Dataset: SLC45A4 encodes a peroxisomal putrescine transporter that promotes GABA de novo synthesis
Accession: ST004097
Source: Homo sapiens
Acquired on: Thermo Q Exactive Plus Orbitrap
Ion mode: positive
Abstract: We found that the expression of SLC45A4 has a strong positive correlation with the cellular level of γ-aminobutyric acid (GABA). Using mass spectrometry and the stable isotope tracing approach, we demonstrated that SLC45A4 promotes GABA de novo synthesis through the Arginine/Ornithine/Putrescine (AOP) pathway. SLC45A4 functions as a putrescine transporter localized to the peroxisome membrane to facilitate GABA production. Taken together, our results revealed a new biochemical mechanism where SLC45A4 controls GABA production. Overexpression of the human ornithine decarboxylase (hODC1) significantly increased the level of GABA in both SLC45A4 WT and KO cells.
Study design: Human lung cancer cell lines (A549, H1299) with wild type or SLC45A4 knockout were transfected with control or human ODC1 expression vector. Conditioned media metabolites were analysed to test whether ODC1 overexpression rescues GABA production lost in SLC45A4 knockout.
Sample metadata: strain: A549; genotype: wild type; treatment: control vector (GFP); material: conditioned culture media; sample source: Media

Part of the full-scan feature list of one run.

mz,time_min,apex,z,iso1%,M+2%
132.066,17.77,4.4e4,-,-,-
205.107,17.77,4.0e4,-,-,-
109.076,17.77,3.8e4,-,-,-
244.227,17.78,6.3e4,-,-,-
255.207,17.78,4.5e4,-,-,-
143.082,17.78,4.2e4,-,-,-
199.046,17.78,4.2e4,-,-,-
212.128,17.78,4.0e4,-,-,-
194.139,17.78,4.0e4,-,-,-
237.144,17.78,9.2e4,-,-,-
162.091,17.78,3.8e4,-,-,-
240.131,17.79,7.7e4,-,-,-
318.264,17.79,5.7e4,-,-,-
214.180,17.79,4.7e4,-,-,-
406.280,17.79,1.2e5,-,-,-
304.285,17.79,1.1e5,-,-,-
264.253,17.79,7.5e4,-,-,-
227.212,17.79,5.4e4,-,-,-
222.149,17.79,4.8e4,-,-,-
158.081,17.79,4.3e4,-,-,-
206.129,17.79,3.9e4,-,-,-
192.138,17.80,3.8e4,-,-,-
84.045,17.80,3.8e4,-,-,-
247.227,17.82,7.1e4,-,-,-
200.201,17.82,3.7e4,-,-,-
98.072,17.83,4.3e4,-,-,-
99.081,17.83,4.2e4,-,-,-
217.118,17.84,3.9e4,-,-,-
210.185,17.84,3.9e4,-,-,-
134.118,17.84,3.7e4,-,-,-
123.117,17.85,4.3e4,-,-,-
218.139,17.85,3.9e4,-,-,-
216.159,17.85,3.7e4,-,-,-
276.196,17.85,5.9e4,-,-,-
284.295,17.85,4.8e4,-,-,-
481.317,17.85,4.5e4,-,-,-
139.075,17.85,4.3e4,-,-,-
460.275,17.85,4.2e4,-,-,-
226.180,17.86,1.7e5,-,-,-
172.133,17.86,8.3e4,-,-,-
211.096,17.86,7.5e4,-,-,-
208.935,17.86,4.9e4,-,-,-
150.113,17.86,3.7e4,-,-,-
124.040,17.86,4.1e4,-,-,-
186.149,17.87,4.4e4,-,-,-
262.165,17.87,4.1e4,-,-,-
183.113,17.87,3.7e4,-,-,-
272.258,17.88,5.1e4,-,-,-
107.967,17.88,4.7e4,-,-,-
181.122,17.88,4.5e4,-,-,-
270.279,17.88,4.4e4,-,-,-
230.248,17.88,1.1e5,-,-,-
123.081,17.89,9.1e4,-,-,-
171.113,17.89,3.8e4,-,-,-
109.076,17.89,4.0e4,-,-,-
429.369,17.89,3.9e4,-,-,-
449.337,17.91,5.1e4,-,-,-
268.176,17.91,4.6e4,-,-,-
169.122,17.91,3.9e4,-,-,-
141.091,17.91,4.3e4,-,-,-
253.191,17.91,4.1e4,-,-,-
256.154,17.92,6.7e4,-,-,-
278.211,17.92,5.4e4,-,-,-
180.159,17.92,4.6e4,-,-,-
392.288,17.92,9.6e4,-,-,-
326.217,17.92,6.5e4,-,-,-
402.358,17.92,6.0e4,-,-,-
196.133,17.92,4.7e4,-,-,-
128.107,17.92,4.6e4,-,-,-
153.103,17.92,4.2e4,-,-,-
253.044,17.92,3.9e4,-,-,-
250.179,17.92,3.8e4,-,-,-
182.118,17.93,1.4e5,-,-,-
416.374,17.93,7.6e4,-,-,-
384.326,17.93,5.9e4,-,-,-
174.149,17.93,5.5e4,-,-,-
392.264,17.93,1.0e5,-,-,-
413.266,17.93,8.1e4,-,-,-
214.144,17.93,7.7e4,-,-,-
302.269,17.93,6.1e4,-,-,-
181.134,17.93,5.1e4,-,-,-
239.164,17.93,4.6e4,-,-,-
206.129,17.93,4.5e4,-,-,-
195.186,17.93,4.1e4,-,-,-
228.159,17.93,4.0e4,-,-,-
185.081,17.93,3.9e4,-,-,-
306.264,17.93,3.9e4,-,-,-
327.201,17.93,3.9e4,-,-,-
233.079,17.94,7.9e4,-,-,-
414.270,17.94,5.8e4,-,-,-
224.121,17.94,3.9e4,-,-,-
212.128,17.94,3.9e4,-,-,-
150.091,17.95,5.5e4,-,-,-
123.100,17.96,1.2e5,-,-,-
180.102,17.96,8.3e4,-,-,-
442.301,17.96,5.4e4,-,-,-
240.196,17.96,4.6e4,-,-,-
226.165,17.96,4.5e4,-,-,-
188.092,17.98,3.8e4,-,-,-
441.298,17.99,1.7e5,-,-,-
151.087,17.99,5.5e4,-,-,-
194.139,17.99,4.2e4,-,-,-
326.196,17.99,4.2e4,-,-,-
477.369,18.00,7.0e4,-,-,-
195.149,18.00,4.4e4,-,-,-
481.317,18.00,4.1e4,-,-,-
162.091,18.01,4.8e4,-,-,-
198.149,18.02,8.8e4,-,-,-
206.129,18.02,3.8e4,-,-,-
365.136,18.03,1.5e5,-,-,-
489.398,18.03,6.7e4,-,-,-
227.175,18.03,4.7e4,-,-,-
240.884,18.03,4.2e4,-,-,-
380.255,18.03,3.8e4,-,-,-
246.170,18.04,4.3e4,-,-,-
253.044,18.04,4.1e4,-,-,-
306.264,18.04,3.8e4,-,-,-
425.363,18.05,4.8e4,-,-,-
399.178,18.05,4.7e4,-,-,-
284.331,18.05,4.5e4,-,-,-
262.165,18.05,4.0e4,-,-,-
267.144,18.05,3.8e4,-,-,-
376.211,18.05,3.7e4,-,-,-
154.123,18.06,6.6e4,-,-,-
180.138,18.06,4.5e4,-,-,-
197.128,18.06,4.3e4,-,-,-
416.249,18.06,4.3e4,-,-,-
552.197,18.06,4.2e4,-,-,-
183.051,18.07,4.1e4,-,-,-
108.081,18.07,4.5e4,-,-,-
130.123,18.07,4.4e4,-,-,-
233.099,18.07,4.3e4,-,-,-
123.092,18.07,4.3e4,-,-,-
142.123,18.08,4.1e4,-,-,-
337.105,18.08,1.4e5,-,-,-
156.138,18.09,1.4e5,-,-,-
244.264,18.09,9.4e4,-,-,-
469.329,18.09,5.6e4,-,-,-
219.174,18.14,5.6e4,-,-,-
158.056,18.20,3.8e4,-,-,-
174.128,18.20,3.7e4,-,-,-
214.253,18.24,4.8e4,-,-,-
269.979,18.26,3.9e4,-,-,-
368.425,18.27,7.5e4,-,-,-
200.201,18.27,6.8e4,-,-,-
490.426,18.27,4.1e4,-,-,-
610.184,18.28,6.3e4,-,-,-
390.046,18.28,4.3e4,-,-,-
163.983,18.29,4.9e4,-,-,-
611.185,18.30,4.5e4,-,-,-
721.507,18.36,1.4e5,-,-,-
663.453,18.37,1.3e5,1,48,-
299.110,18.37,9.0e4,-,-,-
722.510,18.38,7.1e4,-,-,-
205.147,18.43,3.8e4,-,-,-
684.203,18.45,1.3e5,1,69,50
202.180,18.47,1.7e5,-,-,-
624.236,18.51,5.2e4,-,-,-
246.170,18.52,3.7e4,-,-,-
649.465,18.57,5.7e4,-,-,-
758.221,18.62,1.8e5,1,70,58
257.190,18.62,4.6e4,-,-,-
628.374,18.63,7.5e4,1,43,-
236.018,18.69,4.2e4,-,-,-
228.071,18.72,6.5e4,-,-,-
250.180,18.73,4.2e4,-,-,-
699.255,18.74,1.0e5,-,-,-
698.255,18.76,1.4e5,-,-,-
700.254,18.76,7.0e4,-,-,-
276.196,18.76,4.0e4,-,-,-
144.138,18.81,3.8e4,-,-,-
294.206,18.85,1.3e5,-,-,-
386.094,18.85,5.9e4,-,-,-
204.102,18.85,4.0e4,-,-,-
195.149,18.91,4.4e4,-,-,-
832.240,18.93,9.2e4,1,75,66
368.064,18.93,4.3e4,-,-,-
468.139,18.96,4.2e4,-,-,-
182.190,18.97,1.1e5,-,-,-
195.113,19.01,9.2e4,-,-,-
144.175,19.02,7.8e4,-,-,-
169.002,19.03,4.2e4,-,-,-
240.087,19.04,9.5e4,-,-,-
243.082,19.04,8.9e4,-,-,-
243.064,19.04,8.1e4,-,-,-
326.196,19.04,4.8e4,-,-,-
325.212,19.04,4.5e4,-,-,-
160.062,19.04,1.3e5,-,-,-
287.100,19.04,1.1e5,-,-,-
470.155,19.04,4.5e4,-,-,-
253.191,19.04,4.2e4,-,-,-
357.096,19.05,4.9e4,-,-,-
297.104,19.05,4.2e4,-,-,-
284.185,19.05,3.9e4,-,-,-
279.074,19.06,1.6e5,-,-,-
219.174,19.06,3.8e4,-,-,-
210.041,19.08,9.6e4,-,-,-
772.273,19.08,7.7e4,-,-,-
186.185,19.08,5.8e4,-,-,-
381.117,19.08,5.0e4,-,-,-
266.160,19.08,3.8e4,-,-,-
774.272,19.09,4.5e4,-,-,-
237.159,19.09,5.4e4,-,-,-
270.073,19.15,6.9e4,-,-,-
773.274,19.17,5.8e4,-,-,-
284.295,19.17,6.7e4,-,-,-
200.057,19.17,4.7e4,-,-,-
274.274,19.18,7.9e4,-,-,-
179.118,19.18,4.7e4,-,-,-
191.164,19.18,4.2e4,-,-,-
289.293,19.18,4.2e4,-,-,-
161.046,19.19,3.9e4,-,-,-
217.083,19.22,5.3e4,-,-,-
210.185,19.22,4.0e4,-,-,-
103.087,19.23,1.0e5,-,-,-
256.263,19.24,1.1e5,-,-,-
372.319,19.24,3.8e4,-,-,-
386.074,19.27,5.1e4,-,-,-
126.092,19.27,3.9e4,-,-,-
199.073,19.28,1.0e5,-,-,-
115.095,19.31,6.1e4,-,-,-
302.090,19.33,5.2e4,-,-,-
504.338,19.33,3.8e4,-,-,-
264.144,19.34,4.4e4,-,-,-
295.158,19.34,3.8e4,-,-,-
266.079,19.37,3.9e4,-,-,-
158.190,19.37,4.8e4,-,-,-
138.030,19.38,1.3e5,-,-,-
191.091,19.38,3.7e4,-,-,-
216.099,19.40,4.5e4,-,-,-
490.121,19.45,3.7e4,-,-,-
396.128,19.46,5.6e4,-,-,-
196.035,19.46,3.9e4,-,-,-
182.067,19.47,5.4e4,-,-,-
158.056,19.50,6.5e4,-,-,-
198.062,19.55,5.1e4,-,-,-
308.185,19.56,3.7e4,-,-,-
460.311,19.57,3.7e4,-,-,-
232.066,19.63,4.7e4,-,-,-
551.632,19.64,3.9e4,-,-,-
169.170,19.66,4.0e4,-,-,-
252.181,19.69,4.0e4,-,-,-
550.629,19.70,8.4e4,-,-,-
113.035,19.72,4.2e4,-,-,-
103.131,19.95,1.0e5,-,-,-
113.054,19.95,4.1e4,-,-,-
250.058,19.95,6.9e4,-,-,-
650.396,19.95,3.8e4,-,-,-
474.291,19.95,3.7e4,-,-,-
178.134,20.02,1.8e5,-,-,-
149.084,20.08,4.5e4,-,-,-
309.217,20.10,4.1e4,-,-,-
129.077,20.14,1.5e5,-,-,-
217.106,20.16,9.7e4,-,-,-
217.107,20.31,9.7e4,-,-,-
266.078,20.31,3.8e4,-,-,-
183.160,20.39,4.0e4,-,-,-
143.118,20.40,9.2e4,-,-,-
89.116,20.49,1.3e5,-,-,-
183.051,20.50,6.6e4,-,-,-
158.154,20.51,1.7e5,-,-,-
102.067,20.51,1.6e5,-,-,-
89.054,20.72,5.7e4,-,-,-
254.028,20.81,3.9e4,-,-,-
216.979,21.11,3.7e4,-,-,-
169.002,21.12,4.0e4,-,-,-
209.013,21.13,4.5e4,-,-,-
252.171,21.19,7.1e4,-,-,-
173.129,21.21,4.0e4,-,-,-
186.953,21.21,3.8e4,-,-,-
93.022,21.26,3.7e4,-,-,-
119.126,21.35,4.7e4,-,-,-
721.507,21.55,4.5e4,-,-,-
255.120,21.57,1.1e5,-,-,-
421.281,21.58,4.2e4,-,-,-
179.035,21.60,4.6e4,-,-,-
254.136,21.61,1.1e5,-,-,-
180.109,21.61,9.9e4,-,-,-
155.087,21.61,4.8e4,-,-,-
297.202,21.61,3.8e4,-,-,-
153.090,21.62,1.5e5,-,-,-
253.175,21.63,1.2e5,-,-,-
236.125,21.63,1.1e5,-,-,-
227.187,21.63,1.1e5,-,-,-
